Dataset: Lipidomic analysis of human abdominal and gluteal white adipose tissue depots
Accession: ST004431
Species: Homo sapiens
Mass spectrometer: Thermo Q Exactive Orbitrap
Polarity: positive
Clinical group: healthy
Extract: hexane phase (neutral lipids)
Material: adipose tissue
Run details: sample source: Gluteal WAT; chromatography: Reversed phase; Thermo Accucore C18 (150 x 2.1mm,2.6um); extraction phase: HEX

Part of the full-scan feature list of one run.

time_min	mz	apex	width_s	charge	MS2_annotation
11.78	537.5369	1.0e7	16	1
11.78	559.5187	6.8e6	16	1
12.00	679.4321	1.4e7	13	1
12.00	610.5418	7.9e6	11	1
12.00	724.4899	6.6e6	13	1
12.00	615.4969	6.1e6	11	1
12.00	717.3880	3.3e6	13	1
12.04	589.4816	6.3e6	13	1	C35H66O5 [M+Na]+
12.04	584.5263	4.7e6	13	1	DG 32:1, C35H66O5 [M+NH4]+
12.18	383.2048	3.5e6	180	-
12.22	636.5576	1.2e7	11	1	DG 36:3, C39H70O5 [M+NH4]+
12.22	641.5127	8.0e6	11	1
12.31	610.5421	1.2e7	11	1
12.31	615.4973	9.7e6	11	1
12.35	624.2376	8.4e6	13	1
12.53	626.5370	3.7e6	21	1
12.53	631.4925	2.4e6	21	1
12.75	652.5526	3.8e6	13	1	TG 36:2, C39H70O6 [M+NH4]+
12.75	657.5079	2.5e6	13	1
12.75	678.5682	1.9e6	21	1	TG 38:3, C41H72O6 [M+NH4]+
12.98	548.5053	6.1e7	13	1
12.98	569.4343	1.6e7	16	1
12.98	576.5361	4.9e6	16	1
12.98	475.4158	4.4e6	13	1
12.98	553.4602	4.2e6	16	1
13.02	758.2232	8.5e6	13	1
13.06	413.2672	4.1e6	180	-
13.34	587.5499	8.2e6	13	1
13.38	565.5681	2.0e7	16	1
13.38	638.5732	1.9e7	13	1	DG 36:2, C39H72O5 [M+NH4]+
13.38	643.5283	1.5e7	13	1
13.38	728.5834	3.1e6	11	1
13.38	659.5020	2.4e6	11	1	C39H72KO5+
13.38	610.6261	2.3e6	13	1
13.38	733.5390	2.3e6	11	1
13.47	617.5129	2.7e7	13	1	C37H70NaO5+
13.47	662.5728	4.0e6	11	1	C41H76NO5+
13.47	633.4866	4.0e6	13	1	C37H70KO5+
13.47	667.5283	3.3e6	11	1
13.47	577.5199	2.0e6	13	1	C37H69O4+
13.47	339.2898	1.9e6	19	1	C21H39O3+
13.51	612.5578	2.1e7	13	1	DG 34:1, C37H70O5 [M+NH4]+
13.61	698.2564	1.5e7	14	1
13.61	591.4975	2.5e6	14	1
13.79	628.5526	4.3e6	16	1	TG 34:0, C37H70O6 [M+NH4]+
13.83	680.5838	2.0e7	16	1	TG 38:2, C41H74O6 [M+NH4]+
13.83	391.2849	6.6e6	245	1
13.83	704.5836	2.7e6	11	1	C43H74O6 [M+NH4]+
13.83	730.5993	2.2e6	11	1	C45H76O6 [M+NH4]+
13.92	578.5883	3.9e6	11	1	C38H76NO2+
13.96	654.5682	2.2e7	16	1	TG 36:1, C39H72O6 [M+NH4]+
13.96	682.5960	3.8e6	21	1
13.96	675.4972	3.0e6	13	1
14.01	659.5233	1.1e7	13	1
14.10	706.5990	1.0e7	16	1	TG 40:3, C43H76O6 [M+NH4]+
14.10	628.5526	6.4e6	13	1	C37H70O6 [M+NH4]+
14.10	711.5543	6.1e6	13	1	C43H76NaO6+
14.10	633.5079	3.5e6	13	1	C37H70O6 [M+Na]+
14.14	832.2416	4.8e6	13	1
14.23	647.4601	1.8e8	13	1
14.23	680.5832	2.4e7	13	1	TG 38:2, C41H74O6 [M+NH4]+
14.23	685.5384	1.0e7	13	1
14.23	701.5125	4.1e6	13	1
14.23	708.6124	3.1e6	16	1
14.59	413.2670	4.3e6	132	1
14.77	772.2755	1.1e7	13	1
14.85	661.5393	2.9e6	19	1	C39H74NaO6+
14.90	615.5811	3.2e6	13	1
14.94	593.5992	7.0e6	13	1
14.94	632.6353	3.3e6	11	1	C42H82NO2+
14.94	640.5887	2.2e6	11	1	DG 36:1, C39H74O5 [M+NH4]+
14.94	645.5441	2.2e6	11	1
15.12	906.2604	2.5e6	13	1
15.21	739.5853	7.4e6	24	1
15.21	656.5835	6.1e6	13	1	TG 36:0, C39H74O6 [M+NH4]+
15.26	708.6147	3.6e7	22	1	TG 40:2, C43H78O6 [M+NH4]+
15.26	713.5698	1.9e7	27	1	C43H78NaO6+
15.26	734.6301	1.4e7	24	1	TG 42:3, C45H80O6 [M+NH4]+
15.26	760.6457	6.6e6	22	1	TG 44:4, C47H82O6 [M+NH4]+
15.26	729.5442	4.2e6	27	1
15.26	765.6011	3.7e6	25	1
15.35	606.6194	6.5e6	11	1	C40H80NO2+
15.39	682.5994	6.6e7	14	1	C41H76O6 [M+NH4]+
15.39	687.5541	3.1e7	14	1	C41H76O6 [M+Na]+
15.39	703.5282	6.7e6	14	1
15.44	786.6616	5.5e6	19	1	TG 46:5, C49H84O6 [M+NH4]+
15.44	791.6170	3.2e6	19	1
15.44	696.6148	2.5e6	49	1	TG 39:1, C42H78O6 [M+NH4]+
15.53	656.5839	7.2e6	14	1	TG 36:0, C39H74O6 [M+NH4]+
15.53	661.5393	3.8e6	14	1
15.58	784.6462	1.9e6	19	1	TG 46:6, C49H82O6 [M+NH4]+
15.76	722.6307	2.2e6	35	1	TG 41:2, C44H80O6 [M+NH4]+
15.80	846.2939	8.1e6	13	1
15.80	810.6622	2.1e6	11	1	TG 48:7, C51H84O6 [M+NH4]+
15.98	838.7485	2.5e6	46	1
15.98	620.6352	1.9e6	13	1	C41H82NO2+
16.07	731.5596	4.8e6	19	1
16.07	980.2789	2.0e6	13	1
16.11	715.5856	2.3e7	35	1	C43H80O6 [M+Na]+
16.16	689.5701	8.5e6	21	1	C41H78NaO6+
16.20	684.6148	2.6e7	21	1	TG 38:0, C41H78O6 [M+NH4]+
16.20	862.7502	1.1e7	24	1	C53H100NO7+
16.20	712.6373	7.9e6	38	1
16.20	867.7053	7.2e6	24	1
16.20	812.6769	4.4e6	19	1	C51H86O6 [M+NH4]+
16.25	772.6455	1.1e7	14	1
16.25	914.7814	7.7e6	16	1
16.25	919.7369	5.0e6	16	1
16.29	764.6708	1.2e7	35	1
16.29	836.7345	4.9e6	21	1
16.29	906.7760	4.1e6	24	1
16.29	841.6891	2.9e6	27	1
16.29	777.6010	2.3e6	14	1
16.34	824.6770	4.9e6	11	1	C52H90NO6+
16.38	736.6461	9.9e7	24	1
16.38	741.6011	2.8e7	30	1
16.38	888.7659	1.3e7	40	1	C55H102NO7+
16.38	746.6302	7.9e6	11	1	C46H84NO6+
16.38	893.7211	7.9e6	32	1	C55H98NaO7+
16.38	757.5753	5.9e6	27	1
16.43	710.6306	6.0e7	38	1	TG 40:1, C43H80O6 [M+NH4]+
16.43	798.6613	1.5e7	14	1	C50H88NO6+
16.43	803.6165	3.1e6	14	1
16.47	788.6773	6.3e7	22	1	TG 46:4, C49H86O6 [M+NH4]+
16.47	793.6325	1.8e7	22	1	C49H86NaO6+
16.47	809.6073	4.2e6	19	1
16.56	843.6482	2.1e6	16	1
16.61	762.6616	7.5e7	35	1	TG 44:3, C47H84O6 [M+NH4]+
16.61	814.6928	3.7e7	22	1	TG 48:5, C51H88O6 [M+NH4]+
16.61	767.6171	2.3e7	16	1
16.61	819.6479	1.1e7	24	1	C51H88NaO6+
16.61	838.6929	6.5e6	13	1
16.61	783.5916	5.0e6	16	1
16.61	634.6507	4.6e6	11	1	C42H84NO2+
16.61	791.6934	3.0e6	38	1	C48H91N2O6+
16.61	835.6228	2.7e6	24	1
16.70	812.6774	9.1e6	14	1	TG 48:6, C51H86O6 [M+NH4]+
16.70	864.7085	5.9e6	19	1	TG 52:8, C55H90O6 [M+NH4]+
16.70	890.7247	2.7e6	22	1
16.70	869.6637	2.2e6	19	1
16.74	920.3120	5.7e6	11	1
16.74	817.6327	3.9e6	14	1	C51H86O6 [M+Na]+
16.79	724.6460	1.1e7	22	1	TG 41:1, C44H82O6 [M+NH4]+
16.79	729.6013	4.4e6	19	1	C44H82NaO6+
16.83	776.6771	7.3e6	45	1	TG 45:3, C48H86O6 [M+NH4]+
16.83	698.6304	4.4e6	35	1	C42H84NO6+
16.83	781.6327	3.2e6	27	1
16.92	755.6172	4.1e6	32	1	C46H84O6 [M+Na]+
16.92	1054.2983	1.9e6	11	1
16.97	750.6618	9.5e6	38	1	TG 43:2, C46H84O6 [M+NH4]+
16.97	845.6638	7.1e6	38	1
17.01	897.7499	7.9e6	32	1
17.01	869.7210	6.4e6	32	1	C53H98NaO7+
17.01	699.5970	5.2e6	13	1
17.01	721.5790	2.7e6	13	1
17.01	916.7405	2.4e6	32	1
17.06	871.6794	4.6e6	35	1
17.06	871.7351	4.5e6	16	1
17.06	923.7653	4.3e6	29	1
17.06	897.6953	3.5e6	16	1
17.10	866.7785	7.8e6	29	1
17.15	942.7549	3.3e6	32	1	C61H96O6 [M+NH4]+
17.19	916.7969	2.5e7	19	1
17.19	921.7520	1.1e7	16	1
17.19	838.7494	4.0e6	26	1
17.19	803.6948	3.4e6	43	-
17.19	908.7916	2.1e6	27	1
17.24	769.6325	3.3e7	37	1
17.24	785.6072	5.9e6	34	1
17.28	743.6170	2.7e7	18	1
17.28	895.7366	1.6e7	21	1
17.28	864.7658	1.3e7	50	1	C53H98O7 [M+NH4]+
17.28	759.5910	4.5e6	18	1
17.28	521.4575	2.0e6	16	1	C33H62O5 [M+H-H2O]+
17.32	738.6620	2.6e8	21	1	TG 42:1, C45H84O6 [M+NH4]+
17.32	890.7814	5.1e7	18	1	C55H100O7 [M+NH4]+
17.32	840.7084	2.3e7	43	1	TG 50:6, C53H90O6 [M+NH4]+
17.32	826.6919	1.1e7	13	1
17.32	493.4260	2.5e6	16	1
17.32	808.7033	2.2e6	24	1	C49H94NO7+
17.37	790.6929	4.2e8	21	1	TG 46:3, C49H88O6 [M+NH4]+
17.37	795.6477	3.3e7	29	1	C49H88O6 [M+Na]+
17.37	811.6230	6.7e6	26	1
17.41	467.4103	2.2e6	18	1
17.41	519.4417	1.9e6	24	1
17.45	764.6775	3.8e8	34	1
17.45	816.7085	3.4e8	31	1
17.45	712.6463	1.2e8	16	1	TG 40:0, C43H82O6 [M+NH4]+
17.45	800.6770	4.7e7	13	1	C50H90NO6+
17.45	717.6012	8.8e6	16	1	C43H82O6 [M+Na]+
17.45	805.6335	2.6e6	13	1
17.45	834.7183	2.2e6	34	1
17.45	439.3789	2.1e6	16	1	C27H52O5 [M+H-H2O]+
17.50	821.6635	2.5e7	37	1	C51H90O6 [M+Na]+
17.50	837.6397	5.1e6	31	-
17.50	491.4104	1.9e6	24	1
17.54	916.7413	2.2e6	13	1
17.58	842.7241	2.4e8	29	1	TG 50:5, C53H92O6 [M+NH4]+
17.58	847.6792	2.1e7	31	1	C53H92NaO6+
17.58	994.3304	3.0e6	10	1
17.58	864.6561	2.8e6	29	-
17.58	904.7954	2.6e6	34	1
17.63	880.7168	3.0e7	10	1
17.63	774.6619	6.5e6	13	1	C48H84O6 [M+NH4]+
17.63	838.6424	2.6e6	34	-
17.63	885.6711	2.4e6	10	1
17.67	854.7245	4.6e6	42	-	TG 51:6, C54H92O6 [M+NH4]+
17.67	906.8102	2.1e6	26	-
17.72	868.7398	2.1e8	39	1
17.72	968.7718	2.9e6	23	1	TG 60:12, C63H98O6 [M+NH4]+
17.76	866.7243	4.4e7	21	1	TG 52:7, C55H92O6 [M+NH4]+
17.76	918.7553	3.8e7	21	1	TG 56:9, C59H96O6 [M+NH4]+
17.76	863.6542	4.1e6	29	-
17.76	923.7103	3.6e6	21	1
17.76	860.7336	2.1e6	44	1
17.80	871.6817	4.3e6	21	1	C55H92NaO6+
17.80	878.7797	2.3e6	39	1
17.84	894.7554	1.7e8	39	1
17.84	778.6933	5.5e7	29	1	TG 45:2, C48H88O6 [M+NH4]+
17.84	892.7397	4.9e7	26	1	TG 54:8, C57H94O6 [M+NH4]+
17.84	840.7088	3.6e7	13	1	TG 50:6, C53H90O6 [M+NH4]+
17.84	897.6943	5.1e6	23	1
17.84	845.6652	3.8e6	13	1
17.89	752.6775	5.2e7	16	1	TG 43:1, C46H86O6 [M+NH4]+
17.89	830.7242	3.5e7	31	1	TG 49:4, C52H92O6 [M+NH4]+
17.89	942.7552	3.5e6	13	1	C61H100NO6+
17.89	855.7274	3.1e6	42	-
17.89	886.7480	2.5e6	42	1
17.93	804.7090	5.6e7	26	1	TG 47:3, C50H90O6 [M+NH4]+
17.93	944.7708	2.7e7	21	1	TG 58:10, C61H98O6 [M+NH4]+
17.93	899.7103	1.6e7	29	1
17.93	920.8249	1.4e7	23	1
17.93	757.6328	6.1e6	16	1
17.93	835.6798	3.9e6	26	1	C52H92O6 [M+Na]+
17.93	915.6844	3.7e6	26	-
17.97	809.6645	7.3e6	21	1
17.97	783.6485	6.2e6	26	1	C48H88O6 [M+Na]+
17.97	949.7261	3.2e6	21	1
18.02	726.6618	1.5e7	16	1	TG 41:0, C44H84O6 [M+NH4]+
18.02	924.7726	3.9e6	21	1
18.02	731.6179	2.0e6	16	1
18.06	873.6949	2.3e7	36	1
18.06	894.8076	1.8e7	16	1
18.06	899.7645	5.4e6	13	1
18.06	889.6695	5.1e6	34	1
18.06	994.7862	3.9e6	13	1	C65H104NO6+
18.06	861.6954	3.2e6	16	1
18.11	856.7399	2.4e7	29	1	TG 51:5, C54H94O6 [M+NH4]+
18.11	901.7172	3.9e6	29	1
18.11	916.6876	2.3e6	26	-
18.15	896.7628	3.6e7	39	1
18.15	892.7971	2.6e7	26	1	C55H106NO7+
18.15	918.8122	1.9e7	23	1
18.15	906.7553	4.6e6	23	1	TG 55:8, C58H96O6 [M+NH4]+
18.19	968.7715	9.7e6	10	1	TG 60:12, C63H98O6 [M+NH4]+
18.24	823.6791	4.9e7	29	1	C51H92O6 [M+Na]+
18.24	882.7544	1.3e7	18	1	TG 53:6, C56H96O6 [M+NH4]+
18.24	839.6526	8.1e6	18	1
18.24	880.7395	6.3e6	34	1
18.24	891.6679	3.7e6	13	-
18.24	848.7652	2.6e6	10	-
18.24	932.7705	2.3e6	23	1	TG 57:9, C60H98O6 [M+NH4]+
18.28	866.7794	4.3e6	26	1
18.28	862.7491	3.3e6	13	1	C53H100NO7+
18.32	797.6638	2.8e7	31	1	C49H90O6 [M+Na]+
18.32	547.4729	6.2e6	26	1	C35H63O4+
18.32	792.7857	4.7e6	29	1
18.32	813.6383	4.3e6	16	1
18.32	575.5047	3.2e6	13	1
18.32	932.8302	2.3e6	10	1
18.37	792.7090	8.5e8	29	1	TG 46:2, C49H90O6 [M+NH4]+
18.37	849.6950	3.2e7	37	1
18.37	844.8249	6.0e6	37	1
18.37	865.6669	4.1e6	39	1
18.37	917.6794	2.1e6	18	1
18.41	844.7398	1.1e9	37	1	TG 50:4, C53H94O6 [M+NH4]+
18.41	521.4574	6.9e6	21	1	C33H62O5 [M+H-H2O]+
18.41	836.7356	4.4e6	16	1
18.41	519.4414	3.7e6	29	-	C33H59O4+
18.41	549.4898	3.0e6	16	1
18.41	601.5213	1.9e6	18	-	C39H70O5 [M+H-H2O]+
18.45	818.7245	1.1e9	29	1
18.45	766.6934	5.2e8	18	1	TG 44:1, C47H88O6 [M+NH4]+
18.45	493.4257	4.1e6	23	1	C31H57O4+
18.45	573.4883	2.5e6	23	1
18.45	467.4105	2.3e6	26	-
18.50	771.6481	1.5e7	18	1	C47H88O6 [M+Na]+
18.50	818.8051	7.0e6	29	1
18.50	818.7889	4.7e6	31	-
18.50	906.8093	3.6e6	13	1
18.50	818.8282	2.5e6	23	-
18.50	818.6210	2.5e6	26	-
18.50	787.6238	2.4e6	21	1
18.50	766.6360	2.1e6	10	-
18.58	740.6775	1.5e8	16	1
18.58	970.7861	6.3e6	18	1	C63H104NO6+
18.58	745.6321	5.3e6	16	1
18.58	495.4424	3.9e6	16	1
18.58	523.4730	2.1e6	10	1
18.63	944.7698	6.3e6	13	1	C61H102NO6+
18.63	870.8437	4.8e6	37	1
18.63	870.8257	3.6e6	37	1
18.67	870.7554	8.2e8	37	1	TG 52:5, C55H96O6 [M+NH4]+
18.67	828.7080	3.1e6	16	1
18.67	587.5543	2.1e6	13	1
18.71	914.7817	2.3e6	18	1
18.76	896.7704	7.7e8	18	1	TG 54:6, C57H98O6 [M+NH4]+
18.76	901.7254	2.5e7	18	1	C57H98O6 [M+Na]+
18.76	897.8476	1.9e6	24	-
18.80	896.8634	4.8e6	18	1
18.80	827.7085	1.9e6	24	-
18.85	894.7553	1.9e8	13	1
18.85	946.7863	1.1e8	16	1
18.85	899.7121	6.6e6	16	1
18.85	888.7667	4.9e6	18	1	C55H98O7 [M+NH4]+
18.85	951.7395	3.6e6	18	1
18.85	756.7003	3.3e6	16	-
18.89	870.6419	2.0e6	16	-
18.93	806.7248	1.9e8	26	1	TG 47:2, C50H92O6 [M+NH4]+
18.93	875.7101	2.7e7	39	1	C55H96O6 [M+Na]+
18.93	908.7710	1.3e7	34	1	TG 55:7, C58H98O6 [M+NH4]+
18.93	811.6804	7.9e6	26	1	C50H92O6 [M+Na]+
18.93	891.6865	4.5e6	37	1
18.98	920.7709	2.6e8	16	1
18.98	868.7400	7.6e7	13	1	TG 52:6, C55H94O6 [M+NH4]+
18.98	925.7251	9.6e6	16	1
18.98	972.8008	7.9e6	18	1	TG 60:10, C63H102O6 [M+NH4]+
18.98	873.6942	3.6e6	13	1	C55H94NaO6+
18.98	943.7083	2.2e6	31	-
19.02	832.7404	2.6e8	18	1	TG 49:3, C52H94O6 [M+NH4]+
19.02	780.7090	1.1e8	16	1	TG 45:1, C48H90O6 [M+NH4]+
19.02	785.6633	5.2e6	16	1	C48H90NaO6+
19.06	837.6949	1.1e7	16	1
19.06	804.7800	3.2e6	13	1
19.06	912.7634	2.4e6	13	1
19.11	884.7710	8.3e7	18	1
19.11	900.7914	9.0e6	16	-
19.11	903.7339	5.9e6	16	1
19.11	917.7017	4.2e6	16	1
19.11	889.7268	3.7e6	16	1
19.15	858.7558	1.7e8	26	1	TG 51:4, C54H96O6 [M+NH4]+
19.15	754.6932	3.3e7	13	1	TG 43:0, C46H88O6 [M+NH4]+
19.15	863.7109	8.5e6	23	1	C54H96O6 [M+Na]+
19.19	948.8018	1.2e8	10	1
19.19	927.7411	1.4e7	21	1
19.19	934.7865	1.2e7	13	1	TG 57:8, C60H100O6 [M+NH4]+
19.19	920.8253	4.4e6	13	1
19.19	953.7554	4.4e6	10	1
19.24	922.7862	3.5e8	21	1	TG 56:7, C59H100O6 [M+NH4]+
19.24	998.8162	2.1e6	10	1	C65H108NO6+
19.28	851.7100	5.8e7	13	1	C53H96O6 [M+Na]+
19.28	867.6827	6.9e6	13	1
19.28	919.6962	3.5e6	10	1
19.32	846.7559	2.2e9	31	1	TG 50:3, C53H96O6 [M+NH4]+
19.32	575.5042	1.0e7	18	1
19.32	547.4730	9.5e6	21	1	C35H63O4+
19.37	603.5349	2.8e6	11	1	C39H72O5 [M+H-H2O]+
19.41	872.7709	2.1e9	16	1
19.41	820.7405	1.4e9	29	1	TG 48:2, C51H94O6 [M+NH4]+
19.41	825.6949	1.9e7	18	1	C51H94O6 [M+Na]+
19.41	821.8080	3.3e6	29	-
19.46	872.8602	1.4e7	16	-
19.46	820.6596	8.3e6	26	1
19.46	841.6671	2.6e6	16	-
19.46	874.8662	2.4e6	31	-
19.50	521.4574	6.7e6	26	1	C33H61O4+
19.50	601.5196	3.8e6	18	1	C39H70O5 [M+H-H2O]+
19.54	549.4886	7.4e6	21	1	C35H65O4+
19.54	495.4413	3.0e6	26	-	C31H60O5 [M+H-H2O]+
19.54	577.5205	2.0e6	21	-	C37H69O4+
19.59	898.7862	1.2e9	24	1	TG 54:5, C57H100O6 [M+NH4]+
19.59	794.7248	5.6e8	18	1
19.59	846.8235	9.4e6	31	1
19.59	799.6787	7.5e6	24	1
19.59	846.8650	4.9e6	34	-
19.59	573.4887	4.2e6	21	1
19.63	903.7421	1.4e7	37	1	C57H100O6 [M+Na]+
19.63	829.7272	2.7e6	31	1	C53H97O6+
19.63	881.7610	1.9e6	26	-	C57H101O6+
19.72	523.4733	6.1e6	16	1	C33H63O4+
19.72	872.6573	4.1e6	18	-
19.72	599.5049	2.5e6	21	-
19.72	856.7514	2.4e6	24	-
19.76	768.7090	1.7e8	13	1
19.76	948.8022	8.9e7	13	1
19.76	872.7016	1.0e7	24	-
19.76	773.6679	3.2e6	16	1
19.76	874.6882	2.5e6	18	-
19.80	884.7717	1.1e7	26	-	TG 53:5, C56H98O6 [M+NH4]+
19.80	974.8227	3.9e6	16	1	TG 60:9, C63H104O6 [M+NH4]+
19.85	877.7262	3.7e7	24	1
19.85	910.7870	1.5e7	26	1	TG 55:6, C58H100O6 [M+NH4]+
19.85	893.7019	4.3e6	26	1
19.85	855.7428	3.0e6	26	-
19.89	806.7221	2.9e6	18	1	TG 47:2, C50H92O6 [M+NH4]+
19.93	922.7865	4.6e8	16	1
19.93	927.7410	1.2e7	16	1
19.98	886.7866	3.4e8	16	1	TG 53:4, C56H100O6 [M+NH4]+
19.98	782.7247	3.2e7	13	1	TG 45:0, C48H92O6 [M+NH4]+
19.98	834.6739	4.8e6	13	-
